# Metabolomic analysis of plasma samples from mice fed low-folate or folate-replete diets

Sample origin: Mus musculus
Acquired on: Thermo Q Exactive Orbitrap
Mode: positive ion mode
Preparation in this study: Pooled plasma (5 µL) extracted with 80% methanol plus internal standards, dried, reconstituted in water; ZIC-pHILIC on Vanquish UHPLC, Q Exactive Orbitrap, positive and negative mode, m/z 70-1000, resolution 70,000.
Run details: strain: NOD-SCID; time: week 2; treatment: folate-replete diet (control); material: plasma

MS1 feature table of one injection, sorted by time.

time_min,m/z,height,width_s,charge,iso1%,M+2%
7.30,834.418,8.2e5,13,-,-,-
7.30,854.841,4.0e5,38,-,-,-
7.30,854.698,3.8e5,26,-,-,-
7.30,304.175,1.8e5,12,-,-,-
7.30,285.102,1.5e5,12,-,-,-
7.30,964.803,1.4e5,6,-,-,-
7.30,928.130,1.4e5,7,-,-,-
7.30,97.014,1.4e5,19,-,-,-
7.32,873.851,6.9e5,20,-,-,-
7.32,872.705,6.5e5,27,-,-,-
7.32,928.018,1.8e5,11,-,-,-
7.32,874.137,1.6e5,12,-,-,-
7.32,175.071,1.5e5,9,-,-,-
7.32,855.415,1.4e5,11,-,-,-
7.32,197.053,1.1e5,7,-,-,-
7.32,219.174,8.5e4,11,-,-,-
7.34,926.905,3.8e5,12,-,-,-
7.34,322.055,2.6e5,17,-,-,-
7.34,127.050,2.3e5,13,-,-,-
7.34,158.045,1.5e5,11,-,-,-
7.34,96.998,1.1e5,13,-,-,-
7.36,834.716,1.0e6,33,-,-,-
7.36,306.081,1.0e6,15,1,13,-
7.36,834.917,9.0e5,8,-,-,-
7.36,927.685,8.5e5,12,-,-,-
7.36,896.144,2.3e5,6,-,-,-
7.36,879.098,2.0e5,15,-,-,-
7.36,855.270,1.9e5,15,-,-,-
7.36,247.129,1.8e5,27,-,-,-
7.36,874.276,1.2e5,27,-,-,-
7.36,97.030,1.1e5,11,-,-,-
7.38,99.222,8.5e4,11,-,-,-
7.40,927.796,4.2e5,20,-,-,-
7.40,834.316,2.9e5,12,-,-,-
7.40,971.032,2.3e5,8,-,-,-
7.42,927.017,9.7e5,19,-,-,-
7.42,892.574,6.6e5,7,-,-,-
7.42,910.432,6.3e5,40,-,-,-
7.42,764.747,2.4e5,12,-,-,-
7.42,84.396,1.9e5,18,-,-,-
7.42,153.060,1.6e5,14,-,-,-
7.42,90.066,1.3e5,9,-,-,-
7.42,231.124,1.2e5,11,-,-,-
7.44,764.119,1.1e6,6,-,-,-
7.44,327.158,9.6e5,17,-,-,-
7.44,764.244,9.2e5,22,-,-,-
7.44,893.576,8.5e5,17,-,-,-
7.44,116.076,7.5e5,14,-,-,-
7.44,852.912,4.5e5,6,-,-,-
7.44,498.281,3.6e5,12,-,-,-
7.44,155.010,3.1e5,13,-,-,-
7.44,984.974,2.8e5,17,-,-,-
7.44,835.117,2.8e5,17,-,-,-
7.44,826.547,2.5e5,7,-,-,-
7.44,781.377,2.2e5,12,-,-,-
7.44,728.748,1.6e5,12,-,-,-
7.44,368.094,1.4e5,9,-,-,-
7.44,198.974,1.4e5,8,-,-,-
7.44,231.134,1.4e5,6,-,-,-
7.44,96.998,1.2e5,6,-,-,-
7.46,157.097,7.0e5,12,-,-,-
7.46,121.087,5.1e5,9,-,-,-
7.46,854.984,4.2e5,33,-,-,-
7.46,878.929,2.4e5,11,3,86,-
7.46,74.072,1.3e5,8,-,-,-
7.48,731.239,8.5e5,13,1,53,-
7.48,160.035,7.4e5,12,-,-,-
7.48,219.019,7.3e5,15,-,-,-
7.48,197.129,3.2e5,55,-,-,-
7.48,964.470,2.9e5,17,-,-,-
7.48,194.048,2.6e5,12,-,-,-
7.48,333.172,2.4e5,14,-,-,-
7.48,290.269,2.2e5,26,-,-,-
7.48,86.951,1.6e5,31,-,-,-
7.48,163.111,1.3e5,11,-,-,-
7.50,834.516,8.2e5,12,-,-,-
7.50,964.303,5.0e5,8,-,-,-
7.50,826.832,4.7e5,11,-,-,-
7.50,855.127,4.2e5,43,-,-,-
7.50,221.017,4.1e5,13,-,-,-
7.50,213.123,3.2e5,62,-,-,-
7.50,827.120,2.3e5,31,-,-,-
7.50,844.836,2.0e5,21,-,-,-
7.50,737.252,1.9e5,12,-,-,-
7.50,225.033,1.5e5,8,-,-,-
7.50,297.079,1.4e5,6,-,-,-
7.50,877.219,1.3e5,12,-,-,-
7.52,138.053,4.1e5,12,-,-,-
7.52,679.440,2.8e5,7,-,-,-
7.52,985.642,2.2e5,15,-,-,-
7.52,328.162,2.1e5,8,-,-,-
7.52,904.588,1.9e5,15,-,-,-
7.52,811.665,1.2e5,15,-,-,-
7.54,217.155,6.7e5,14,-,-,-
7.54,763.868,4.9e5,24,-,-,-
7.54,217.118,3.8e5,27,-,-,-
7.54,873.993,3.6e5,48,-,-,-
7.54,876.996,2.2e5,12,-,-,-
7.54,855.415,1.8e5,9,-,-,-
7.54,506.348,1.4e5,7,-,-,-
7.56,763.994,8.3e5,35,-,-,-
7.56,241.155,4.0e5,17,-,-,-
7.56,783.256,2.3e5,9,-,-,-
7.56,96.998,1.4e5,12,-,-,-
7.56,416.028,1.3e5,7,-,-,-
7.56,205.086,1.0e5,9,-,-,-
7.56,113.071,1.0e5,8,-,-,-
7.58,876.885,2.4e5,6,-,-,-
7.60,853.078,2.7e5,8,-,-,-
7.60,965.469,2.3e5,12,-,-,-
7.60,143.082,1.9e5,12,-,-,-
7.60,853.244,1.7e5,12,-,-,-
7.60,200.128,1.5e5,8,-,-,-
7.62,968.140,9.5e5,19,-,-,-
7.62,826.689,3.9e5,26,-,-,-
7.62,211.105,3.6e5,12,-,-,-
7.62,966.803,3.1e5,8,-,-,-
7.62,126.091,2.4e5,14,-,-,-
7.62,893.862,2.3e5,24,-,-,-
7.62,453.234,2.1e5,18,-,-,-
7.62,84.081,1.9e5,11,-,-,-
7.62,128.071,1.6e5,25,-,-,-
7.62,87.510,1.6e5,11,-,-,-
7.62,107.608,1.5e5,8,-,-,-
7.66,182.072,4.0e5,8,-,-,-
7.66,113.035,2.5e5,12,-,-,-
7.66,178.123,1.2e5,11,-,-,-
7.68,182.088,3.6e5,8,-,-,-
7.68,141.066,2.3e5,21,-,-,-
7.68,194.113,1.9e5,8,-,-,-
7.68,963.692,1.8e5,14,-,-,-
7.70,784.007,4.6e5,17,-,-,-
7.70,964.803,2.7e5,20,-,-,-
7.70,223.108,2.6e5,14,-,-,-
7.70,798.253,2.2e5,14,-,-,-
7.70,164.071,1.8e5,9,-,-,-
7.72,121.065,7.3e5,14,-,-,-
7.72,212.106,6.3e5,33,-,-,-
7.72,204.063,5.7e5,14,-,-,-
7.72,173.082,5.4e5,13,-,-,-
7.72,236.073,5.0e5,39,-,-,-
7.72,874.929,4.4e5,9,-,-,-
7.72,95.049,4.1e5,13,-,-,-
7.72,87.399,4.0e5,13,-,-,-
7.72,969.363,3.7e5,15,-,-,-
7.72,289.139,3.2e5,18,-,-,-
7.72,967.029,2.9e5,12,-,-,-
7.72,895.436,2.8e5,8,-,-,-
7.72,212.013,2.7e5,24,-,-,-
7.72,129.092,2.5e5,18,-,-,-
7.72,107.049,2.1e5,9,-,-,-
7.72,260.058,1.8e5,9,-,-,-
7.72,87.511,1.8e5,14,-,-,-
7.72,129.064,1.8e5,7,-,-,-
7.72,107.620,1.6e5,11,-,-,-
7.72,241.116,1.5e5,8,-,-,-
7.72,137.073,1.5e5,7,-,-,-
7.72,77.038,1.4e5,6,-,-,-
7.72,90.066,1.4e5,20,-,-,-
7.74,219.134,1.0e6,13,-,-,-
7.74,226.045,9.0e5,17,-,-,-
7.74,971.030,8.6e5,11,-,-,-
7.74,144.096,5.5e5,12,-,-,-
7.74,91.054,5.4e5,13,-,-,-
7.74,784.133,4.7e5,8,-,-,-
7.74,137.060,4.7e5,14,-,-,-
7.74,926.905,3.4e5,7,-,-,-
7.74,183.078,3.3e5,13,-,-,-
7.74,781.753,2.4e5,8,-,-,-
7.74,142.086,2.1e5,33,-,-,-
7.74,126.074,1.8e5,11,-,-,-
7.74,437.133,1.6e5,13,-,-,-
7.75,764.369,8.2e5,8,-,-,-
7.75,971.142,6.6e5,11,-,-,-
7.75,182.092,2.1e5,11,-,-,-
7.75,252.048,1.5e5,6,-,-,-
7.75,182.147,1.4e5,6,-,-,-
7.75,815.631,1.3e5,9,-,-,-
7.77,783.757,5.7e5,22,-,-,-
7.77,970.030,5.3e5,15,-,-,-
7.77,797.249,4.2e5,17,-,-,-
7.77,874.133,3.7e5,14,-,-,-
7.77,84.508,2.7e5,25,-,-,-
7.77,872.126,2.7e5,26,-,-,-
7.77,833.757,2.4e5,15,-,-,-
7.77,813.682,1.7e5,9,-,-,-
7.79,783.381,4.7e5,17,2,134,-
7.81,212.109,2.5e5,49,-,-,-
7.81,115.050,2.1e5,13,-,-,-
7.81,173.154,1.6e5,7,-,-,-
7.83,871.726,6.3e5,35,-,-,-
7.83,972.365,3.1e5,24,-,-,-
7.83,180.069,2.3e5,6,-,-,-
7.85,875.131,7.2e5,13,2,63,-
7.85,783.509,6.9e5,21,-,-,-
7.85,870.990,6.3e5,15,-,-,-
7.85,676.175,3.0e5,14,-,-,-
7.85,251.054,1.7e5,17,-,-,-
7.87,875.331,7.4e5,26,-,-,-
7.87,212.085,6.7e5,24,-,-,-
7.87,875.530,4.6e5,31,-,-,-
7.87,871.925,4.4e5,18,-,-,-
7.87,966.804,4.1e5,7,-,-,-
7.87,736.064,3.5e5,34,-,-,-
7.87,874.693,2.9e5,13,-,-,-
7.87,144.066,2.8e5,19,-,-,-
7.87,313.176,1.8e5,39,-,-,-
7.89,875.230,8.9e5,12,-,-,-
7.89,872.026,4.7e5,22,-,-,-
7.89,871.826,4.0e5,25,-,-,-
7.89,972.590,2.2e5,5,-,-,-
7.91,161.092,5.1e5,12,-,-,-
7.91,291.118,4.6e5,15,-,-,-
7.91,964.137,2.9e5,22,-,-,-
7.91,878.930,2.7e5,6,-,-,-
7.91,963.918,2.4e5,6,-,-,-
7.91,150.027,1.8e5,22,-,-,-
7.93,873.929,9.0e5,13,1,54,24
7.93,735.730,6.2e5,30,-,-,-
7.93,782.834,5.1e5,6,-,-,-
7.93,763.869,4.7e5,8,-,-,-
7.93,874.572,2.6e5,12,-,-,-
7.93,290.269,1.8e5,8,-,-,-
7.95,874.031,5.2e5,13,-,-,-
7.95,102.091,3.2e5,13,-,-,-
7.95,103.039,2.7e5,7,-,-,-
7.95,85.028,2.5e5,7,-,-,-
7.97,783.630,7.3e5,31,-,-,-
7.97,966.693,3.4e5,32,-,-,-
7.97,742.991,3.0e5,10,-,-,-
7.97,423.183,2.5e5,41,-,-,-
7.97,828.082,2.4e5,12,-,-,-
7.97,168.138,1.7e5,12,-,-,-
7.97,262.129,1.5e5,8,-,-,-
7.99,708.324,6.7e5,15,-,-,-
7.99,784.009,4.7e5,9,-,-,-
7.99,742.140,4.3e5,12,-,-,-
7.99,162.089,3.9e5,8,-,-,-
7.99,708.565,3.8e5,11,-,-,-
7.99,362.138,3.6e5,26,-,-,-
8.01,162.059,1.0e6,9,-,-,-
8.01,873.825,9.6e5,21,-,-,-
8.01,826.436,3.8e5,13,-,-,-
8.01,215.139,3.5e5,27,-,-,-
8.01,874.130,3.4e5,10,-,-,-
8.01,875.729,3.3e5,19,-,-,-
8.01,870.275,2.0e5,14,-,-,-
8.01,833.586,1.9e5,31,-,-,-
8.03,708.372,8.3e5,12,-,-,-
8.03,676.083,8.0e5,8,-,-,-
8.03,266.111,7.6e5,18,-,-,-
8.03,445.165,5.2e5,34,-,-,-
8.03,826.381,4.3e5,13,-,-,-
8.03,735.396,4.1e5,38,-,-,-
8.03,971.252,3.9e5,20,-,-,-
8.03,964.302,3.4e5,6,-,-,-
8.03,156.077,3.4e5,17,-,-,-
8.03,324.845,2.1e5,37,-,-,-
8.03,218.114,2.0e5,12,-,-,-
8.03,109.101,1.8e5,40,-,-,-
8.03,893.862,1.7e5,10,-,-,-
8.05,743.641,7.6e5,7,-,-,-
8.05,782.993,6.0e5,9,-,-,-
8.05,103.955,4.2e5,63,-,-,-
8.05,134.081,3.7e5,24,-,-,-
8.05,834.516,3.7e5,18,-,-,-
8.05,144.102,3.2e5,14,-,-,-
8.05,128.954,2.9e5,31,-,-,-
8.05,190.119,2.9e5,10,-,-,-
8.05,84.285,2.9e5,32,-,-,-
8.05,732.553,1.6e5,13,-,-,-
8.07,708.277,7.7e5,8,-,-,-
8.07,315.082,7.5e5,13,-,-,-
8.07,826.267,4.7e5,10,-,-,-
8.07,875.431,4.5e5,11,-,-,-
8.07,301.083,3.7e5,11,-,-,-
8.07,782.675,3.6e5,15,-,-,-
8.07,927.017,3.6e5,11,-,-,-
8.07,794.302,3.1e5,5,-,-,-
8.07,969.364,2.6e5,10,-,-,-
8.07,646.732,2.5e5,8,-,-,-
8.07,198.124,2.3e5,13,-,-,-
8.09,708.230,8.9e5,8,-,-,-
8.09,708.182,5.4e5,7,-,-,-
8.09,676.265,5.2e5,25,-,-,-
8.09,675.992,4.7e5,17,-,-,-
8.09,870.418,3.5e5,8,-,-,-
8.09,707.038,2.6e5,8,-,-,-
8.09,619.909,2.5e5,7,-,-,-
8.09,618.182,2.1e5,7,-,-,-
8.09,262.129,2.0e5,7,-,-,-
8.11,743.793,8.7e5,11,-,-,-
8.11,676.129,5.5e5,19,-,-,-
8.11,676.401,3.0e5,26,-,-,-
8.11,385.128,2.0e5,10,-,-,-
8.13,708.421,7.1e5,8,-,-,-
8.13,782.936,6.2e5,8,-,-,-
8.13,873.229,5.7e5,34,-,-,-
8.13,676.037,4.7e5,33,-,-,-
8.13,206.045,2.7e5,24,-,-,-
8.13,105.954,2.2e5,28,-,-,-
8.15,303.118,4.0e5,11,-,-,-
8.15,344.134,2.5e5,12,-,-,-
8.15,84.081,2.1e5,8,-,-,-
8.15,874.575,1.7e5,8,-,-,-
8.17,743.842,5.1e5,8,-,-,-
8.17,871.928,3.8e5,19,-,-,-
8.17,646.646,2.9e5,12,-,-,-
8.17,744.488,2.2e5,11,-,-,-
8.17,803.230,1.9e5,10,-,-,-
8.17,168.138,1.6e5,41,-,-,-
8.19,148.097,9.6e5,17,-,-,-
8.19,197.090,8.7e5,13,-,-,-
8.19,873.328,7.1e5,19,-,-,-
8.19,874.456,4.4e5,14,-,-,-
8.19,646.863,3.8e5,18,-,-,-
8.19,826.212,3.4e5,15,-,-,-
8.19,708.037,2.3e5,20,-,-,-
8.19,741.989,2.1e5,8,-,-,-
8.21,112.076,5.2e5,13,-,-,-
8.21,676.174,5.2e5,17,-,-,-
8.21,743.542,4.7e5,20,-,-,-
8.21,708.085,3.7e5,7,-,-,-
8.21,782.831,3.1e5,19,-,-,-
8.21,782.620,3.1e5,8,-,-,-
8.21,871.826,2.4e5,15,-,-,-
8.21,365.174,2.2e5,11,-,-,-
8.21,893.720,1.8e5,9,-,-,-
8.23,646.819,4.3e5,11,-,-,-
8.23,782.725,3.7e5,8,-,-,-
8.23,871.626,2.3e5,9,-,-,-
8.23,870.416,1.7e5,8,-,-,-
8.23,125.090,1.3e5,13,-,-,-
8.25,674.808,3.8e5,7,-,-,-
8.25,794.024,3.1e5,14,-,-,-
8.25,210.017,3.0e5,11,-,-,-
8.25,782.885,2.4e5,18,-,-,-
8.27,173.092,9.2e5,14,-,-,-
8.27,708.469,4.4e5,20,-,-,-
8.27,675.992,3.8e5,5,-,-,-
8.27,74.024,3.6e5,11,-,-,-
8.27,204.009,2.8e5,8,-,-,-
8.27,172.067,2.7e5,11,-,-,-
8.27,377.141,2.5e5,9,-,-,-
8.27,327.008,2.0e5,48,-,-,-
8.27,75.026,2.0e5,6,-,-,-
8.27,130.159,1.9e5,42,-,-,-
8.27,190.031,1.5e5,6,-,-,-
8.29,743.892,3.9e5,8,-,-,-
8.29,853.372,2.7e5,14,-,-,-
8.29,988.589,2.6e5,22,-,-,-
8.29,853.493,2.3e5,20,-,-,-
8.29,714.469,1.2e5,14,-,-,-
8.31,743.591,8.2e5,14,-,-,-
8.33,782.778,3.5e5,25,-,-,-
8.33,874.694,3.5e5,17,-,-,-
8.33,803.349,3.0e5,21,-,-,-
8.33,929.299,2.9e5,14,-,-,-
8.33,647.038,2.0e5,19,-,-,-
8.33,357.093,1.6e5,8,-,-,-
8.35,743.542,3.9e5,18,-,-,-
8.35,269.111,3.4e5,9,-,-,-
8.35,790.620,3.4e5,9,-,-,-
8.35,890.231,2.6e5,13,-,-,-
8.35,213.000,2.4e5,7,-,-,-
8.35,763.869,2.3e5,13,-,-,-
8.35,520.777,2.3e5,7,-,-,-
8.37,988.701,4.8e5,21,-,-,-
8.37,242.113,2.3e5,20,-,-,-
8.37,246.181,2.0e5,12,-,-,-
8.39,106.089,3.3e5,12,-,-,-
8.39,889.832,2.6e5,16,-,-,-
8.39,136.022,1.7e5,44,-,-,-
8.39,241.155,1.2e5,9,-,-,-
8.41,988.810,5.2e5,21,-,-,-
8.41,184.064,5.1e5,14,-,-,-
8.41,875.033,3.5e5,15,-,-,-
8.41,803.408,3.5e5,15,-,-,-
8.41,803.230,3.0e5,11,-,-,-
8.41,520.275,2.6e5,22,-,-,-
8.41,169.036,2.2e5,7,-,-,-
8.41,106.057,2.1e5,11,-,-,-
8.41,910.195,2.1e5,28,-,-,-
8.41,252.048,1.8e5,16,-,-,-
8.43,334.140,7.3e5,11,-,-,-
8.43,348.176,4.4e5,16,-,-,-
8.43,890.028,4.0e5,16,-,-,-
8.43,744.584,3.3e5,19,-,-,-
8.43,346.161,3.1e5,13,-,-,-
8.43,889.930,3.1e5,18,-,-,-
8.43,168.077,2.2e5,12,-,-,-
8.43,822.855,2.0e5,8,-,-,-
8.43,383.203,1.9e5,9,-,-,-
8.44,271.092,8.6e5,12,-,-,-
8.44,247.058,6.1e5,11,-,-,-
8.44,988.923,5.0e5,21,-,-,-
8.44,269.040,2.8e5,8,-,-,-
8.44,674.763,2.6e5,25,-,-,-
8.44,743.891,2.0e5,6,-,-,-
8.44,756.551,1.6e5,21,-,-,-
